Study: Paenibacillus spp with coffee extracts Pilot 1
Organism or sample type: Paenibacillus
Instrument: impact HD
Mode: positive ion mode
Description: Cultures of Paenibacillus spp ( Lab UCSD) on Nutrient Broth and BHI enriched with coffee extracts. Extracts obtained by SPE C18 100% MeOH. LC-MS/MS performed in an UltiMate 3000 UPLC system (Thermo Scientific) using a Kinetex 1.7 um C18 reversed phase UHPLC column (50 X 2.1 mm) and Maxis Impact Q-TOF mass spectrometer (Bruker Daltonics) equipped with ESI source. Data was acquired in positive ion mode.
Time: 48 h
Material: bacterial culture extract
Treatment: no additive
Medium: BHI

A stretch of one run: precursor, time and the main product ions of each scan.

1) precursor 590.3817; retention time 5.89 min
++++, > 70 %: m/z 590.3805
+++, 30–70 %: m/z 554.3689 554.8706
++, 10–30 %: m/z 555.3726
+, ≤ 10 %: m/z 519.2584 553.3607 555.8731 588.3781

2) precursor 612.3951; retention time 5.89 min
++++, > 70 %: m/z 612.3944
+, ≤ 10 %: m/z 117.0228 554.3707 554.8672 576.3854 583.3909 583.8889 584.3963 587.0309 610.3934

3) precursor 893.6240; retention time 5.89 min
++++, > 70 %: m/z 893.6234

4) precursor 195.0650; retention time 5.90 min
++++, > 70 %: m/z 138.0370
++, 10–30 %: m/z 110.0386 123.0108 195.0645
+, ≤ 10 %: m/z 82.0139 83.0223 98.0242 109.0068 124.0815 139.0403 154.0469 169.1091

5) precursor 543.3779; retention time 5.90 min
++++, > 70 %: m/z 117.0593 502.3256
+++, 30–70 %: m/z 211.1241 331.2008 389.2466 447.2854 505.3319 540.3486 540.5333
++, 10–30 %: m/z 80.9953 86.0592 115.0438 128.9210 175.1076 215.1205 381.3418 429.2762 499.2802 502.8199 503.3283 541.2994 541.5359

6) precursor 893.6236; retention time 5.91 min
++++, > 70 %: m/z 893.6235

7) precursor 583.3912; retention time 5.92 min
++++, > 70 %: m/z 583.3905
+, ≤ 10 %: m/z 117.0603 553.3620 554.3718 554.8755

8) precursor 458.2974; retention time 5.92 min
++++, > 70 %: m/z 458.2973
+, ≤ 10 %: m/z 104.9572 223.1375 229.1370 251.1339 437.2742 437.7787

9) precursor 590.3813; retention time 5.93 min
++++, > 70 %: m/z 590.3808
+++, 30–70 %: m/z 554.3686
++, 10–30 %: m/z 553.3601 554.8710 588.3833
+, ≤ 10 %: m/z 117.0221 117.0592 131.0398 385.2126 458.2998 519.2571 520.2721 525.3452 553.8616 555.3740 555.8749 586.6998 587.0347 587.3660 587.7006

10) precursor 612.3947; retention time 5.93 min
++++, > 70 %: m/z 612.3931
+++, 30–70 %: m/z 583.3902
++, 10–30 %: m/z 583.8926
+, ≤ 10 %: m/z 117.0216 117.0585 214.9471 228.9639 571.8344 572.3488 575.3740 575.8748 576.3773 582.3824 582.8841 584.3944 586.7008 587.0319 587.3659 609.0347 609.3608 610.3919

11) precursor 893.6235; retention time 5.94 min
++++, > 70 %: m/z 893.6234

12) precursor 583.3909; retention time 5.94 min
++++, > 70 %: m/z 583.3907
+, ≤ 10 %: m/z 582.3652 582.8677

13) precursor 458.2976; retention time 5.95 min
++++, > 70 %: m/z 458.2970
+, ≤ 10 %: m/z 223.1345 437.2708 437.7769

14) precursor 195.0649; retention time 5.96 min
++++, > 70 %: m/z 138.0371
++, 10–30 %: m/z 110.0379 123.0114 195.0652
+, ≤ 10 %: m/z 69.0042 83.0236 98.0251 109.0063 124.0811 139.0418 153.0387 154.0466

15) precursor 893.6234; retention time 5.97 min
++++, > 70 %: m/z 893.6232

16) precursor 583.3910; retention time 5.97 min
++++, > 70 %: m/z 583.3905
+, ≤ 10 %: m/z 582.3697 582.8704

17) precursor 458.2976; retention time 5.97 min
++++, > 70 %: m/z 458.2971
+, ≤ 10 %: m/z 223.1311 437.2750 437.7740

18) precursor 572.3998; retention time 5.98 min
++++, > 70 %: m/z 117.0594 211.1233 223.1360 251.1312
+++, 30–70 %: m/z 175.1081 183.1245 326.1944 331.1960 389.2402 447.2862 505.3293
++, 10–30 %: m/z 157.0947 229.1352 230.0934 233.1567 313.1860 371.2281 429.2801 448.2870 458.3008 461.2866 539.3508

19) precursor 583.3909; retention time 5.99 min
++++, > 70 %: m/z 583.3906
+, ≤ 10 %: m/z 582.3776 582.8760

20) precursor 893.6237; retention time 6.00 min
++++, > 70 %: m/z 893.6229
+, ≤ 10 %: m/z 891.6084

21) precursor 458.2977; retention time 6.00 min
++++, > 70 %: m/z 458.2965
+, ≤ 10 %: m/z 172.9540 437.2718 437.7730

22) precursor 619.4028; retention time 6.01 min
++++, > 70 %: m/z 583.3904 619.4025
+++, 30–70 %: m/z 583.8925
++, 10–30 %: m/z 540.0018 584.3929
+, ≤ 10 %: m/z 131.0414 393.9618 413.9717 455.9807 475.9898 477.9845 558.0131 584.8955 617.4040

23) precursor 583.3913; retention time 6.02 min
++++, > 70 %: m/z 583.3909
+, ≤ 10 %: m/z 582.0402 582.3812 582.8840

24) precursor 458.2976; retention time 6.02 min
++++, > 70 %: m/z 458.2967
+, ≤ 10 %: m/z 64.9367 90.9392 99.0477 104.9575 110.0364 172.9542 178.1130 195.0647 229.1350 240.9496 251.1295 254.9631 377.2429 437.2714

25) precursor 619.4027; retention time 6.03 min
++++, > 70 %: m/z 583.3906 619.4025
+++, 30–70 %: m/z 583.8923
++, 10–30 %: m/z 540.0037 584.3937
+, ≤ 10 %: m/z 131.0408 331.9420 393.9632 415.9638 455.9826 475.9896 477.9848 541.0076 558.0167 582.3848 582.8815 584.8939 617.4056

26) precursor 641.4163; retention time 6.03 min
++++, > 70 %: m/z 641.4154
+, ≤ 10 %: m/z 117.0231 429.2405 583.3912 583.9011 584.3908 604.3982 604.8971 605.4050 605.9076 612.4120 612.9141 613.4155 620.7205 639.4133 639.9142

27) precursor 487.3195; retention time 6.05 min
++++, > 70 %: m/z 487.3186
+, ≤ 10 %: m/z 229.1352 466.2972 466.7973

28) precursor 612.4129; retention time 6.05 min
++++, > 70 %: m/z 612.4125
+, ≤ 10 %: m/z 117.0585 582.3813 582.8841 583.3901 583.8936 610.7061

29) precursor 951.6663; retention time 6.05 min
++++, > 70 %: m/z 951.6656

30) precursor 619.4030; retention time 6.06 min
++++, > 70 %: m/z 619.4031
+++, 30–70 %: m/z 540.0021 583.3915 583.8935
++, 10–30 %: m/z 477.9839 558.0134 582.3820 584.3933 617.4056
+, ≤ 10 %: m/z 331.9435 393.9636 413.9696 415.9658 455.9818 457.9814 475.9883 541.0045 559.0174 582.8852 584.8945 616.0602 616.3962

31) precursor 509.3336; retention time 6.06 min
++++, > 70 %: m/z 509.3324
+, ≤ 10 %: m/z 184.8633 256.2444 283.2463 397.3331 488.3088 489.3108

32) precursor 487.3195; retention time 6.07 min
++++, > 70 %: m/z 487.3192
+, ≤ 10 %: m/z 466.2934 466.7972

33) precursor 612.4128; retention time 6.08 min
++++, > 70 %: m/z 612.4125
+, ≤ 10 %: m/z 582.3843 583.3878

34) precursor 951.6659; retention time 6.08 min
++++, > 70 %: m/z 951.6655

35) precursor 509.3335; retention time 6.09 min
++++, > 70 %: m/z 509.3330
+, ≤ 10 %: m/z 245.1015 256.2491 283.2473 308.3199 351.3308 365.3392 397.3369 398.3361 487.3218 488.3051 488.8084 498.3254

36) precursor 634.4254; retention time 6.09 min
++++, > 70 %: m/z 634.4254
+, ≤ 10 %: m/z 131.0411 157.0984 175.1075 487.3209 600.3634 600.8743 601.3676 604.3979 604.8954 605.3974 623.4028 623.9046 624.4005 630.8996 631.0740 631.3355 631.3951 631.7303 632.0353 632.3694 632.7031

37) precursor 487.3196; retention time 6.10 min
++++, > 70 %: m/z 487.3190
+, ≤ 10 %: m/z 466.2946 466.7982

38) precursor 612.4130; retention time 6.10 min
++++, > 70 %: m/z 612.4124
+, ≤ 10 %: m/z 611.3927 611.8948

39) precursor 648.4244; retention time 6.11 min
++++, > 70 %: m/z 612.4125 648.4235
+++, 30–70 %: m/z 612.9139
++, 10–30 %: m/z 613.4149
+, ≤ 10 %: m/z 613.9188 645.4080 645.7472 646.7115

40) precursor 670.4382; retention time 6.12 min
++++, > 70 %: m/z 670.4376
+, ≤ 10 %: m/z 117.0214 195.0654 473.2704 519.2560 612.4122 612.9101 613.4140 626.4066 626.9100 634.4228 634.9307 635.4386 641.4341 641.9371 642.4357 645.4165 646.7070 647.0426 667.0667 667.4009 668.4426

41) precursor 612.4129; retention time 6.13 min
++++, > 70 %: m/z 612.4125
+, ≤ 10 %: m/z 611.4016 611.9037

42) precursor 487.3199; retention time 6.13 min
++++, > 70 %: m/z 487.3192
+, ≤ 10 %: m/z 466.2967 466.7964

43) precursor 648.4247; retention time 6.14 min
++++, > 70 %: m/z 612.4122 648.4232
+++, 30–70 %: m/z 612.9138
++, 10–30 %: m/z 613.4153
+, ≤ 10 %: m/z 613.9177 645.4066 645.7474 646.4245 646.7068

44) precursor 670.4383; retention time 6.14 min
++++, > 70 %: m/z 670.4372
+, ≤ 10 %: m/z 117.0222 473.2719 604.3923 604.8997 612.4114 612.9149 613.4161 626.4119 634.4250 634.9301 641.4327 641.9340 642.4343 646.7120 666.7276 667.0679 667.3988 668.4437

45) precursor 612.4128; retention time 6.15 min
++++, > 70 %: m/z 612.4127
+, ≤ 10 %: m/z 582.3836 610.7201

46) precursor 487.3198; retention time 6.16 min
++++, > 70 %: m/z 487.3188
+, ≤ 10 %: m/z 466.2958 466.7969

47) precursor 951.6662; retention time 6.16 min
++++, > 70 %: m/z 951.6659
+, ≤ 10 %: m/z 949.6495

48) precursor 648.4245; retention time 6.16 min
++++, > 70 %: m/z 612.4127 648.4238
+++, 30–70 %: m/z 612.9139
++, 10–30 %: m/z 613.4161
+, ≤ 10 %: m/z 244.1123 611.4037 611.9026 613.9177 645.4096 645.7441 646.4249

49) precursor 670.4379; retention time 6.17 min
++++, > 70 %: m/z 670.4374
++, 10–30 %: m/z 641.4337
+, ≤ 10 %: m/z 117.0233 195.0643 301.1988 473.2717 519.2581 612.4080 612.9185 625.3945 629.3937 633.4160 633.9188 634.4239 640.4208 641.9349 642.4376 642.9438 647.0405 667.0576 667.4120 668.4429

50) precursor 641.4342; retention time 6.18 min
++++, > 70 %: m/z 641.4339
+, ≤ 10 %: m/z 611.4019 611.9048 612.4112 612.9136 613.4147

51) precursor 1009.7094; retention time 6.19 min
++++, > 70 %: m/z 1009.7082

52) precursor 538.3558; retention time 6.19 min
++++, > 70 %: m/z 538.3546
+, ≤ 10 %: m/z 157.0941 282.2639 355.0617 517.3369 517.8367 518.3400 527.3290

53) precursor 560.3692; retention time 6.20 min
++++, > 70 %: m/z 560.3686
+++, 30–70 %: m/z 516.3408
++, 10–30 %: m/z 516.8430
+, ≤ 10 %: m/z 229.1372 250.1599 301.1947 360.1770 487.3202 517.3447 517.8470 532.3617 539.3441 539.8452 556.8411 557.3508 557.6891 557.8383 558.0287 558.3572

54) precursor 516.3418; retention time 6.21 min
++++, > 70 %: m/z 516.3413
+, ≤ 10 %: m/z 495.3160 495.8199

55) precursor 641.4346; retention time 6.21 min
++++, > 70 %: m/z 641.4344
+, ≤ 10 %: m/z 611.4037 612.4127

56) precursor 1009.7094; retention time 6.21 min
++++, > 70 %: m/z 1009.7084

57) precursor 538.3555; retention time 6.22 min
++++, > 70 %: m/z 538.3550
+, ≤ 10 %: m/z 95.0501 497.2767 516.3373 517.3298 517.8345 527.3299 527.8391

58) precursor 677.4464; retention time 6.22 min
++++, > 70 %: m/z 641.4343 677.4466
+++, 30–70 %: m/z 641.9362
++, 10–30 %: m/z 642.4380
+, ≤ 10 %: m/z 642.9379 674.4216 675.4474

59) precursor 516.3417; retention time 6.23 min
++++, > 70 %: m/z 516.3414
+, ≤ 10 %: m/z 495.3178 495.8183

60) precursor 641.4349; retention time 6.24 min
++++, > 70 %: m/z 641.4346
+, ≤ 10 %: m/z 640.4171 640.9260

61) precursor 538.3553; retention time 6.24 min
++++, > 70 %: m/z 538.3555
+, ≤ 10 %: m/z 157.0934 223.0406 282.2650 283.2510 355.0634 497.2730 498.2732 498.3065 516.3390 516.8425 517.3279 517.8296 518.3358 527.3328 527.8346 536.2707

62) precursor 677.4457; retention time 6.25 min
++++, > 70 %: m/z 641.4335 677.4456
+++, 30–70 %: m/z 641.9351
++, 10–30 %: m/z 642.4377
+, ≤ 10 %: m/z 642.9377 674.4240 675.4401

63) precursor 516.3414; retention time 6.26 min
++++, > 70 %: m/z 516.3412
+, ≤ 10 %: m/z 495.3165 495.8190
